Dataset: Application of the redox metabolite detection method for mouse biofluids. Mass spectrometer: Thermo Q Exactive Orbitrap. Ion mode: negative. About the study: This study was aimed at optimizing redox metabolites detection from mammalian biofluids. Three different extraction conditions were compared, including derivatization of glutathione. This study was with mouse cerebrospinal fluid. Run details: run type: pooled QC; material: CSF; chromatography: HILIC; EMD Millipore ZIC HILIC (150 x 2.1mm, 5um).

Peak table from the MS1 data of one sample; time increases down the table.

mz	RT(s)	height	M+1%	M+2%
152.060	582	1.4e5	-	-
351.057	582	1.2e5	12	-
426.937	582	9.2e4	-	-
154.947	582	6.2e4	-	-
295.885	582	6.1e4	-	-
260.993	582	4.1e4	-	-
373.039	582	3.8e4	-	-
308.981	582	3.7e4	-	-
110.991	582	3.2e4	-	-
334.896	582	3.0e4	-	-
146.046	582	3.0e4	-	-
108.042	582	2.8e4	-	-
199.025	582	2.3e4	-	-
320.063	582	2.3e4	-	-
302.052	582	2.2e4	-	-
276.932	582	2.2e4	-	-
144.030	582	2.2e4	-	-
134.047	582	2.0e4	-	-
364.991	583	4.2e4	-	-
416.947	583	4.1e4	-	-
105.019	583	1.4e5	-	-
228.932	583	1.2e5	-	-
162.960	583	8.4e4	-	-
98.967	583	1.9e4	-	-
108.004	583	1.8e4	-	-
188.939	585	1.2e5	-	-
199.134	585	2.5e4	-	-
256.891	585	2.2e4	-	-
262.908	587	5.3e4	-	-
204.913	587	4.8e4	-	-
127.040	587	3.1e4	-	-
105.056	587	2.9e4	-	-
146.018	587	2.2e4	-	-
249.171	587	2.1e4	-	-
394.852	587	2.1e4	-	-
381.981	588	6.1e4	18	-
127.999	588	4.2e4	-	-
460.900	588	3.1e4	-	-
165.997	588	2.1e4	-	-
261.073	590	6.3e4	-	-
380.048	590	3.6e4	-	-
133.066	590	3.2e4	-	-
184.968	590	3.0e4	-	-
328.925	590	2.6e4	-	-
310.878	590	2.1e4	-	-
97.030	590	2.0e4	-	-
197.155	590	1.9e4	-	-
199.098	591	3.6e4	-	-
173.082	591	3.2e4	-	-
132.030	591	2.6e4	-	-
157.051	591	2.4e4	-	-
125.024	591	2.3e4	-	-
134.047	591	2.1e4	-	-
238.889	591	1.8e4	-	-
257.239	591	1.8e4	-	-
213.150	591	1.8e4	-	-
137.041	593	1.3e5	-	-
232.925	593	2.9e4	-	-
123.009	593	2.1e4	-	-
121.066	593	1.8e4	-	-
131.083	594	2.7e4	-	-
174.089	594	2.4e4	-	-
226.018	596	2.7e4	-	-
221.118	596	2.2e4	-	-
139.077	596	1.8e4	-	-
76.970	597	2.6e5	-	-
171.007	597	7.5e4	-	-
265.164	597	3.2e4	-	-
168.999	597	1.9e4	-	-
270.992	597	1.9e4	-	-
247.170	598	1.8e4	-	-
332.063	599	2.6e5	-	-
426.938	599	1.8e5	-	-
96.977	599	9.1e4	-	-
570.998	599	7.1e4	-	-
351.058	599	6.4e4	-	-
260.992	599	6.1e4	-	-
286.919	599	4.8e4	-	-
379.966	599	4.7e4	-	-
234.984	599	3.7e4	-	-
362.994	599	3.3e4	-	-
293.013	599	3.0e4	-	-
298.937	599	3.0e4	-	-
427.958	599	2.6e4	-	-
152.044	599	2.0e4	-	-
74.025	599	1.8e4	-	-
364.991	600	1.0e5	-	-
192.973	600	1.2e5	-	-
318.966	600	4.7e4	-	-
328.951	600	3.6e4	-	-
134.047	600	3.1e4	-	-
239.202	600	2.2e4	-	-
123.045	600	2.2e4	-	-
578.960	602	2.7e5	25	11
239.115	602	4.6e4	-	-
213.143	602	2.4e4	-	-
102.028	602	2.2e4	-	-
439.013	602	1.8e4	-	-
364.991	604	2.6e5	21	-
570.998	604	2.3e5	-	-
